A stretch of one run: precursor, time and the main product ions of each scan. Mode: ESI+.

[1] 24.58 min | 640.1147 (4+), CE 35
above 60% of base peak: 1955.671, 1982.906
25-60%: 709.967, 1798.402, 1954.280, 1958.924, 1984.646, 1988.989, 1997.071
5-25%: 550.588, 1786.480, 1857.777, 1927.882, 1943.035, 1956.656, 1959.944, 1986.839, 1993.852, 1995.324, 1999.696
below 5%: 342.144, 411.307, 413.240, 431.260, 603.796, 710.900, 752.030, 1870.664, 1908.706, 1933.632, 1935.560, 1946.276, 1947.353, 1953.494, 1976.301, 1977.734

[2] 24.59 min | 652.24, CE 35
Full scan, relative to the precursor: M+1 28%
above 60% of base peak: 634.115
25-60%: 472.434
5-25%: 447.235, 471.807
below 5%: 310.054, 588.345, 616.123

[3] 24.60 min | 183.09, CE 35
above 60% of base peak: 164.904
25-60%: 141.913, 146.910
5-25%: 128.985

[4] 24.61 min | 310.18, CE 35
above 60% of base peak: 213.135
25-60%: 194.943
5-25%: 125.886, 292.201
below 5%: 115.873, 154.909, 164.011, 248.076, 250.735, 253.083, 274.920, 280.154, 300.758, 302.307

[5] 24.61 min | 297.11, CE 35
above 60% of base peak: 279.047
25-60%: 251.103
5-25%: 182.018, 261.107, 262.044, 288.179
below 5%: 279.972, 281.151

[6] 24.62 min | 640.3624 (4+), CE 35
above 60% of base peak: 1959.544, 1973.781
25-60%: 709.970, 1799.326, 1949.709, 1960.617, 1963.877, 1981.047, 1989.012
5-25%: 543.548, 1794.217, 1832.831, 1835.450, 1868.353, 1869.025, 1869.923, 1883.225, 1884.880, 1887.222, 1902.676, 1916.389, 1932.108, 1934.400, 1941.362, 1956.836, 1963.109, 1970.361, 1974.431, 1976.276, 1985.901, 1992.912, 1993.536
below 5%: 710.618, 1907.031, 1950.622, 1983.846

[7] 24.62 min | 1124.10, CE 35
above 60% of base peak: 372.424, 891.015
25-60%: 617.168, 1077.983

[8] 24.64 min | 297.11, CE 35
above 60% of base peak: 279.032
5-25%: 182.085, 251.100, 261.053, 262.123
below 5%: 237.131, 280.129, 281.086

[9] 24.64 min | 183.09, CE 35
above 60% of base peak: 164.955
25-60%: 141.932, 146.902
5-25%: 128.944

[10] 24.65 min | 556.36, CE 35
above 60% of base peak: 501.153, 528.047, 546.766
25-60%: 165.980, 322.202, 393.127, 394.120, 420.468, 460.053, 507.275, 538.462
5-25%: 236.037, 252.011, 410.111, 414.244, 431.346, 537.707

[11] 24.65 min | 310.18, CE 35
above 60% of base peak: 213.162
25-60%: 195.037
5-25%: 97.882, 115.942, 125.925, 269.018, 292.140, 300.890
below 5%: 223.154, 235.249, 263.979, 270.047, 293.228

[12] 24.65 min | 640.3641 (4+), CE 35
above 60% of base peak: 1995.428
25-60%: 710.048, 1847.435, 1922.098, 1948.490, 1966.400, 1998.082, 1998.991
5-25%: 1813.815, 1888.495, 1889.862, 1905.298, 1943.140, 1944.194, 1955.386, 1956.060, 1964.904, 1975.974, 1986.859, 1989.992, 1992.796, 1994.144
below 5%: 431.113, 479.242, 486.457, 528.595, 543.499, 624.334, 678.084, 1870.590, 1901.892, 1935.387, 1945.634, 1978.838

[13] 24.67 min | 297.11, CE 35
above 60% of base peak: 279.030
5-25%: 182.001, 251.168, 261.012, 262.108
below 5%: 233.078, 237.034, 280.036, 288.210

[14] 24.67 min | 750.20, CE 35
above 60% of base peak: 707.668, 717.024
25-60%: 702.606, 731.588
5-25%: 297.287, 430.366, 453.174, 585.138, 586.982, 596.460, 651.975, 698.979, 704.599
below 5%: 520.607, 690.889, 732.195

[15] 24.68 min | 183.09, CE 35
above 60% of base peak: 164.938
25-60%: 141.835, 146.927
5-25%: 129.002

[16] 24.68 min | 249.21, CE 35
above 60% of base peak: 172.867
5-25%: 203.084, 231.076
below 5%: 104.051, 150.108, 159.208, 193.125, 201.236, 204.169, 220.817, 232.010

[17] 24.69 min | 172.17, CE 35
above 60% of base peak: 130.874
25-60%: 151.156
5-25%: 88.041, 127.893, 129.950, 138.877, 148.961, 153.883, 154.961
below 5%: 72.055, 73.914

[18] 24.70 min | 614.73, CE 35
above 60% of base peak: 355.226, 459.323, 565.729, 566.425, 605.342
25-60%: 297.113, 516.050, 568.143, 577.084, 584.395, 596.015
5-25%: 582.534

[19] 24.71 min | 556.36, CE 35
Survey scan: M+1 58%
above 60% of base peak: 391.019, 530.617, 540.910
25-60%: 321.266, 443.517, 458.441, 496.915, 514.476, 526.932, 536.407
5-25%: 166.920, 277.304, 308.991, 323.266, 365.059, 383.304, 393.724, 395.975, 402.334, 404.346, 409.232, 414.399, 423.891, 427.123, 441.510, 455.932, 467.247, 479.451, 493.835, 511.439, 513.582, 517.759, 520.265, 538.057
below 5%: 336.932, 426.275

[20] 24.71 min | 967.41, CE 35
above 60% of base peak: 951.686
25-60%: 731.413, 825.677
5-25%: 304.629

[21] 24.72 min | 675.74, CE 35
above 60% of base peak: 235.279, 494.699, 540.528
25-60%: 527.009, 557.961, 585.052, 632.149, 637.065, 669.096
5-25%: 343.071, 349.065, 384.226, 497.276, 523.146, 586.202, 658.541

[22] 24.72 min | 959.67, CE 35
above 60% of base peak: 265.099, 702.491, 941.295
25-60%: 616.735, 831.574

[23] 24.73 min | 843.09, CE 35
above 60% of base peak: 426.708, 460.090, 558.034, 654.990
25-60%: 482.974, 625.300, 672.575, 825.015
5-25%: 502.310

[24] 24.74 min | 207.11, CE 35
above 60% of base peak: 151.073
25-60%: 133.044, 145.017, 189.110
5-25%: 88.967, 160.955, 165.973
below 5%: 115.868, 136.965, 146.948, 164.882, 198.038

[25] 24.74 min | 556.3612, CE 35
above 60% of base peak: 391.194, 534.116, 547.001
25-60%: 390.219, 492.308, 544.842
5-25%: 156.015, 231.930, 278.955, 346.746, 372.201, 379.320, 396.295, 425.456, 427.004, 428.119, 452.136, 455.996, 467.296, 498.244, 499.085, 504.425, 511.606, 520.387, 522.456, 525.976, 537.028, 538.013, 539.165
below 5%: 378.162, 458.751, 466.094, 548.843

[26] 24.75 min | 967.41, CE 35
above 60% of base peak: 924.423
25-60%: 802.383, 922.083, 938.857
5-25%: 504.653, 699.284, 773.376

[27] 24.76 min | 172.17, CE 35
above 60% of base peak: 153.875, 155.195
25-60%: 116.056, 126.057
5-25%: 86.043, 131.824, 141.887

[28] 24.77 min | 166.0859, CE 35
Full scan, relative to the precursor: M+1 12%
above 60% of base peak: 119.967
5-25%: 148.952

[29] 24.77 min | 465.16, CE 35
above 60% of base peak: 289.176
25-60%: 271.078, 310.201
5-25%: 227.079, 243.157, 291.066, 311.260, 447.250
below 5%: 269.866, 290.113, 367.033, 404.286, 418.988, 442.100

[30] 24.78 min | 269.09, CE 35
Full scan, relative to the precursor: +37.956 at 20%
above 60% of base peak: 136.885
25-60%: 251.110
5-25%: 227.133, 259.269
below 5%: 120.044, 125.085, 209.152, 231.034, 233.217, 240.908

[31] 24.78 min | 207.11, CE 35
above 60% of base peak: 132.979, 151.053
25-60%: 178.842, 198.037
5-25%: 144.958, 161.140, 166.114, 189.128

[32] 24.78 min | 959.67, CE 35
above 60% of base peak: 715.678, 794.198, 941.249
25-60%: 957.271
5-25%: 438.941

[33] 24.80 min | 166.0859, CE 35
above 60% of base peak: 119.955
5-25%: 148.898

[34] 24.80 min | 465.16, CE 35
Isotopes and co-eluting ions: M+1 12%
above 60% of base peak: 289.127
25-60%: 271.013, 310.311
5-25%: 243.134, 291.234, 311.246, 447.195
below 5%: 227.264, 429.229

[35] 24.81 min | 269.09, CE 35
above 60% of base peak: 136.947
25-60%: 251.258
5-25%: 223.256
below 5%: 160.924, 195.065, 209.000, 233.156

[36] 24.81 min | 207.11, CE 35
above 60% of base peak: 151.037
25-60%: 132.900, 145.009, 178.866, 189.087
5-25%: 116.022, 160.873, 166.063
below 5%: 118.981, 140.981, 145.994, 147.140, 149.057, 162.992

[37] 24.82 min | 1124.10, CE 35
above 60% of base peak: 702.476

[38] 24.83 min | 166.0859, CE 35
above 60% of base peak: 119.971
5-25%: 148.983
below 5%: 148.000

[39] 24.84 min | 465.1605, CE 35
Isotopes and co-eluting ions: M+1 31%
above 60% of base peak: 289.157
25-60%: 271.113, 310.192
5-25%: 227.202, 243.108, 291.301, 311.267, 447.193
below 5%: 349.306

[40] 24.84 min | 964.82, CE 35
above 60% of base peak: 842.561, 930.273
25-60%: 799.016
5-25%: 387.980, 841.313, 859.383

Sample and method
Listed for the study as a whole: food metagenome, blank sample
Instrument: LTQ-FT (Thermo Fisher Scientific)
Sample: food: Pork sausage Vienna; organism: food metagenome
Project: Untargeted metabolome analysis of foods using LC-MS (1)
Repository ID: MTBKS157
